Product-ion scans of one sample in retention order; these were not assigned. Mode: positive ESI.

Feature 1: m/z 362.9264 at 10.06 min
            mz  intensity (%)
=============================
       90.9817             83
      158.9678             65
      158.9937              9
      159.9629              6
      178.9779              5
      226.8741              7
      226.9536            100
      227.0240              7
      287.1494              5
      316.0417              6
      332.1346              5
      336.0428              8
      361.1489              9
      361.2567             10

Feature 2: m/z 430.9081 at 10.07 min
            mz  intensity (%)
=============================
       90.9821             18
      158.9681              9
      165.0908              8
      216.9192              6
      226.9533            100
      227.9571             22
      246.2107              4
      294.9261              4
      311.2923              5
      364.9879              4
      411.2409              5
      429.2303              4
      429.2893              8
      429.3218              8
      429.3800              6

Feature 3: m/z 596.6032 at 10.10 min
            mz  intensity (%)
=============================
       97.1058              4
       98.1108              5
      157.9745              4
      184.9874              7
      214.0478              7
      226.9723              6
      236.2395              4
      252.2667              5
      254.2867              7
      263.9649              5
      268.2977              8
      270.2803             11
      280.2973              7
      281.0879              6
      282.1856              5
      282.2821             14
      282.3260              5
      283.2805              6
      284.2900              7
      294.9408              4
      300.2541              4
      300.2924             24
      301.2945              6
      310.3166             11
      323.1609              7
      329.3332              7
      330.3395              5
      338.3567              4
      340.3643             18
      341.3580              4
      362.9210              6
      364.9084              6
      536.2516              4
      578.5886              9
      594.5911              7
      596.5979            100

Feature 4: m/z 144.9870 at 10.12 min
            mz  intensity (%)
=============================
      117.9852              1
      121.9498              3
      121.9703            100
      123.9684              3
      131.9664             13
      144.9852             25

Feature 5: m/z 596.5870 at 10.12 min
            mz  intensity (%)
=============================
       83.0926             13
      223.0807             14
      226.9532             21
      238.2583              8
      256.2630             15
      264.2748             14
      265.2764             25
      280.8653              9
      282.2818            100
      283.2812             10
      294.9366             14
      298.2695             15
      298.7773              7
      299.0688              9
      300.2870             87
      301.2882              9
      311.2946             15
      323.9840             10
      328.3207             16
      332.2994              7
      340.3631             43
      356.3459             12
      362.9319             10
      364.3006              8
      402.9465             12
      430.8998              9
      434.3194              8
      528.9343             14
      531.5778              7
      533.3950              7
      557.9585              9
      560.5751             11
      578.5974             15
      579.5900             15
      593.3688              9
      594.5791             22

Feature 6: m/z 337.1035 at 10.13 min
            mz  intensity (%)
=============================
       92.1206            100
      132.9914             76
      179.0014             44
      201.0111             53
      249.1107             38
      257.1931             49
      261.0613             64
      270.9786             42
      273.1294             56
      308.0854             49
      335.0869             56
      335.1625             53
      335.1907             56
      335.2182             38

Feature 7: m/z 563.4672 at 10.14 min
            mz  intensity (%)
=============================
       90.9836              5
      159.1234              5
      162.1052              5
      165.1247              4
      175.1359              5
      226.9558             14
      282.2852             17
      282.9848              5
      298.2841              4
      300.2908             21
      310.3060              5
      310.3311              8
      312.3199              4
      327.3105              6
      375.2545              4
      430.9092              4
      446.1870              4
      496.9695              4
      505.5555              4
      515.3524              4
      523.9570              4
      559.8511              5
      560.2715              6
      560.3373              9
      560.3842              7
      560.4811             11
      560.5344             27
      561.0213              4
      561.2144              5
      561.2525              7
      561.3228             29
      561.3982             12
      561.5241              6
      561.5652              4
      561.8794              5
      563.4618            100

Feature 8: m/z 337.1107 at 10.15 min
            mz  intensity (%)
=============================
      103.0156             96
      133.9809             92
      136.0105             85
      156.1432            100
      159.0116             85
      187.0073             73
      187.0955             62
      204.9957             96
      206.1240             88
      217.1211             65
      219.1365             92
      269.0753             88
      279.1624            100
      292.2581             96
      307.1444             88
      335.1465             96
      335.1909             65

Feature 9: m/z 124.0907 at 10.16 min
            mz  intensity (%)
=============================
       84.0625              1
      107.0613              2
      124.0910            100

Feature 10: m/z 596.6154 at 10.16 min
            mz  intensity (%)
=============================
       82.9444             11
       83.0548              9
       90.9805             14
      123.1213             10
      216.1100             21
      226.9487             16
      233.0628             11
      236.2426              8
      254.2532             20
      256.2713             17
      265.2668             14
      270.2794             18
      282.2801             43
      283.2068             10
      283.2856             21
      300.2898            100
      301.2924             34
      312.3191             21
      328.3343             21
      329.3219              9
      338.3410             12
      340.3561             18
      379.2160              9
      384.3065             12
      462.1922              8
      477.1934              9
      493.3116             11
      511.0988             13
      523.2305             10
      532.3721             13
      560.5568             11
      578.0149              8
      578.4913              9
      593.5039             11
      593.6597             11
      594.5823             43

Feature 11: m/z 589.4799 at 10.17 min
            mz  intensity (%)
=============================
       88.0805              4
      191.0238              2
      205.0460              2
      303.2300              2
      307.3058              2
      352.8999              2
      388.9014              2
      415.1982              2
      477.2794              3
      518.4987              4
      521.9498              2
      547.1210              2
      551.0083              2
      554.8503              2
      569.9136              3
      573.5101              2
      586.4707              4
      586.5707              5
      587.2130              2
      587.4960              6
      587.5508             37
      587.6196              3
      589.4802            100

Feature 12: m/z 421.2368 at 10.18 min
            mz  intensity (%)
=============================
       90.9847              8
      216.9233              9
      221.0595              7
      235.1357              5
      248.9708              4
      295.1141              5
      321.1464             16
      363.2519              4
      373.4482              4
      374.2943              6
      378.9946              9
      399.4071              5
      419.2885             12
      421.2329            100

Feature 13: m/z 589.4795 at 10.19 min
            mz  intensity (%)
=============================
      123.0439              5
      211.1315              6
      226.9535              4
      252.9432              3
      299.1198              4
      300.2932              3
      315.1975              4
      347.2348              5
      451.2604              3
      465.1873              5
      465.2363              4
      500.7830              5
      543.3405              3
      545.0646              6
      545.9758              6
      586.4844              6
      586.5501              7
      587.4719              6
      587.5512             49
      589.4814            100

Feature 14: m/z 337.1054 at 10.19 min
            mz  intensity (%)
=============================
      106.0035              6
      139.1581              6
      179.1456              5
      226.9623              5
      247.1315              7
      269.0066              6
      271.0037              6
      279.1658              6
      280.1857              6
      301.2780             12
      335.1303              5
      335.1941             10
      337.1044            100

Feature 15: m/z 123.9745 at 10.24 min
            mz  intensity (%)
=============================
       84.0860             71
       95.9788            100
       97.0861             79
      100.9498             56
      107.0634             59

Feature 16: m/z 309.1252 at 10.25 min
            mz  intensity (%)
=============================
      212.1245             77
      225.0753             95
      263.1575             77
      268.1487             86
      307.1919            100

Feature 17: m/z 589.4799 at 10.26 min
            mz  intensity (%)
=============================
       86.0447              2
      231.0362              2
      234.0973              2
      259.7083              4
      283.2097              2
      285.2400              2
      309.3266              2
      337.2068              2
      366.1479              2
      382.9808              3
      403.2827              3
      452.4876              3
      453.2037              3
      468.3279              4
      471.0644              2
      518.4717              2
      519.2922              3
      521.4600              3
      527.4992              2
      531.3932              2
      551.2486              3
      583.3900              3
      586.0458              2
      586.5223              5
      586.5598              4
      587.4056              3
      587.4650              3
      587.5001              7
      587.5604             15
      589.4819            100

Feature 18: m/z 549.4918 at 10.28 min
            mz  intensity (%)
=============================
       83.0927             23
      122.1077             14
      133.0933             15
      161.1330             15
      237.2215             17
      258.2319             13
      265.9518             19
      284.3003             20
      296.3462             45
      298.3466            100
      299.3504             13
      306.3053             18
      327.3906             20
      363.2144             14
      405.3027             12
      463.9993             14
      469.2671             13
      506.9486             16
      546.3438             16
      546.7933             28
      547.4816             24

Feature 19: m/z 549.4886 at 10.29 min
            mz  intensity (%)
=============================
       93.0723              5
       97.1029              6
      107.0897              4
      135.1213              8
      138.1373              4
      149.1026              4
      167.1524              6
      171.1765              7
      177.1642              4
      204.1442              6
      211.2099              6
      237.1114              5
      247.2456              5
      253.2077              6
      264.1930              4
      266.2908              5
      273.2109              6
      280.0036              5
      281.2517              6
      296.3374              8
      298.3486             15
      299.3499              4
      320.3124              4
      345.0726              8
      391.2786              6
      408.4164              7
      464.9864              6
      475.2862              6
      511.2989              6
      530.5053              4
      545.9037              5
      546.5218              4
      547.3359              5
      549.4831            100

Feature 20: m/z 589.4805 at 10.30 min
            mz  intensity (%)
=============================
      119.9593              2
      248.1676              1
      271.1182              1
      277.1423              1
      285.2434              4
      287.9342              1
      299.0125              1
      307.1858              1
      311.2679              2
      313.2681              3
      314.2744              1
      333.2345              1
      337.2730              1
      339.2873              4
      361.2846              1
      374.3020              1
      465.9701              2
      482.0695              1
      502.1321              1
      512.1529              2
      525.0063              1
      586.5466              2
      587.5502              5
      589.4800            100

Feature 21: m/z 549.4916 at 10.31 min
            mz  intensity (%)
=============================
      135.0659             22
      223.0949             16
      234.1147             15
      263.1261             19
      280.2390             18
      298.3467            100
      299.3408             31
      300.2971             22
      300.3594             26
      341.0326             15
      507.2417             21
      537.3811             15
      546.3377             17
      546.4919             15
      547.3588             32
      547.3928             23
      549.4875             93

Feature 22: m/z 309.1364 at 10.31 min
            mz  intensity (%)
=============================
      222.1187             12
      223.0960              7
      283.8862              7
      307.1483             21
      309.1344            100

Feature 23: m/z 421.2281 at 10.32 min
            mz  intensity (%)
=============================
      137.0915              6
      146.9890              6
      153.1301              5
      271.1197             10
      293.2214              8
      305.9948              4
      321.1449             16
      322.1518             10
      361.2363              5
      375.2083              6
      403.2150              7
      419.2613             12
      421.2312            100

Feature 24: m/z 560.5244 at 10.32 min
            mz  intensity (%)
=============================
      124.0867             11
      151.9467             14
      208.1111             14
      326.3210              8
      335.2183             11
      369.2982             12
      381.2512              8
      388.3119              9
      505.2921             12
      522.9831             11
      526.3562             11
      531.3849              8
      544.2733              9
      558.5127             10
      558.5660              8
      560.5247            100

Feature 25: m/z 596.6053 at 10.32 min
            mz  intensity (%)
=============================
       82.0719             10
       90.0582              8
      101.0751              7
      121.0700              7
      135.1206             13
      191.0055             10
      252.2670              6
      264.2666             11
      265.2680              9
      266.2850              6
      270.2834             12
      281.1031              7
      282.2821             55
      283.2225              7
      283.2846              8
      300.2882             37
      301.2774             10
      310.3222              9
      312.3304              8
      329.3222              9
      330.3271              6
      339.3454              6
      344.2998              9
      356.3587              9
      363.3315              6
      443.7523              8
      535.2743              7
      576.5851              6
      594.0201              5
      594.5828             15
      596.6003            100

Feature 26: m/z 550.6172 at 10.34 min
            mz  intensity (%)
=============================
       79.0611             20
      143.0269             23
      267.2858             16
      283.2924             26
      296.3346             12
      298.3529            100
      299.3515             23
      326.3131             13
      387.2624             14
      392.7713             21
      415.1147             12
      453.2362             14
      513.0914             23
      547.2704             17
      547.3159             18
      548.3323             21
      548.5339             17

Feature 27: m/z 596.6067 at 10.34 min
            mz  intensity (%)
=============================
      113.0744             18
      147.1107             36
      252.2497             22
      253.2785             23
      262.2564             20
      264.2721             28
      271.2863             22
      282.2799            100
      283.2924             49
      299.6980             20
      300.2903             79
      301.2874             82
      302.3019             18
      313.2649             34
      314.2753             18
      328.3283             22
      329.3260             21
      337.1586             22
      337.2880             20
      341.3647             18
      356.3554             22
      399.2328             33
      405.7966             37
      509.2069             18
      529.0016             21
      575.5325             38
      576.5000             21
      576.5733             43
      578.5886             26
      593.5845             21
      594.4793             18

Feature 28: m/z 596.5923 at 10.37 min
            mz  intensity (%)
=============================
       87.0506             12
      113.0450              7
      123.1222             10
      247.2319              7
      260.1929              6
      263.2379              8
      270.2772             15
      279.0891              6
      280.3085              6
      282.1227             11
      282.2766             25
      283.2831             14
      298.3252              7
      300.2950             68
      301.3044              9
      310.2831              8
      310.3100             29
      310.9210              8
      313.2404              9
      313.2748             13
      314.0149              6
      314.2660              9
      314.3563             11
      335.3354              7
      337.2710             15
      338.3548              9
      531.5711              5
      575.4835              6
      578.5728              5
      593.6197              8
      594.5851              8
      596.5975            100

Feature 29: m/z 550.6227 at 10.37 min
            mz  intensity (%)
=============================
      108.0622              2
      229.1388              4
      247.1468              3
      277.2964              2
      298.3478             16
      299.3467             11
      303.7751              2
      306.1506              2
      406.3108              3
      458.2715              2
      476.4645              2
      508.9915              2
      527.0154              3
      533.5618              4
      547.2745              2
      547.3494              2
      547.8341              2
      548.3563              3
      548.4030              2
      548.5459              2
      550.6301            100

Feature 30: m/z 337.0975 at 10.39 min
            mz  intensity (%)
=============================
      203.0532             85
      266.2592            100
      269.0824             91
      269.3334             58
      271.0836             82
      283.0239             94
      293.1157             58
      335.2005             67

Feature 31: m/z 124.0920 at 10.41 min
            mz  intensity (%)
=============================
       82.0745              1
       83.0660              1
      124.0904            100

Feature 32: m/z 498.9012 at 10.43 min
            mz  intensity (%)
=============================
       90.9829             40
      101.0734              4
      158.9660             24
      171.0009              6
      211.0667              7
      226.9531            100
      227.9681              8
      262.9557              5
      263.9950              6
      294.9507             10
      308.9476              5
      330.9910              7
      350.9981              7
      362.9315              7
      382.9908              4
      393.1581              4
      418.9940             14
      429.0397              4
      431.0647              4
      433.0349              5
      456.9483              5
      478.5106              5
      496.5003              5
      496.5604              4
      497.1818              5

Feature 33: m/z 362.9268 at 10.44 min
            mz  intensity (%)
=============================
       90.9823             85
      123.0435              4
      127.0386              5
      158.9678             60
      176.9787              5
      189.0202              6
      221.2555              6
      226.9517            100
      360.2549              5
      361.1008              4
      361.2360              5

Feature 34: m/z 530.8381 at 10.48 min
            mz  intensity (%)
=============================
       90.9809             55
      158.9720             29
      159.9699              9
      204.9881              6
      224.1356              8
      226.9532            100
      257.0089              8
      269.1370              6
      283.2565              5
      285.2522              7
      320.2968              5
      325.9586             10
      326.8796              7
      327.2339              6
      330.2134              6
      333.3239              5
      362.9200             11
      363.9604              6
      364.9532              6
      392.9912              7
      408.3988             10
      460.9758              6
      528.5277              7

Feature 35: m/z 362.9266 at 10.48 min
            mz  intensity (%)
=============================
       90.9817            100
      140.9764              3
      158.9662             52
      226.9089              4
      226.9546             81
      227.9583              4
      305.1314              3
      361.1530              7
      361.2424              3

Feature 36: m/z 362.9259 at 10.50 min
            mz  intensity (%)
=============================
       90.9821             68
       91.0325              2
      158.9671             53
      159.9625              4
      226.7743              4
      226.9025              3
      226.9529            100
      228.0655              3
      287.0762              3
      293.0866              3
      294.1472              3
      295.1528              3
      361.1473              4

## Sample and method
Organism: Homo sapiens
Instrument: impact
Study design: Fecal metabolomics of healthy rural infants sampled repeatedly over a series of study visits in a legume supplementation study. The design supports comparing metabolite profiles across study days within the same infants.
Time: day 18
Method: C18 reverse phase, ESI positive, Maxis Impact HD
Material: feces
Clinical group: healthy
Extract: ethanol-water (9:1)
Study: Malawi Legume Study
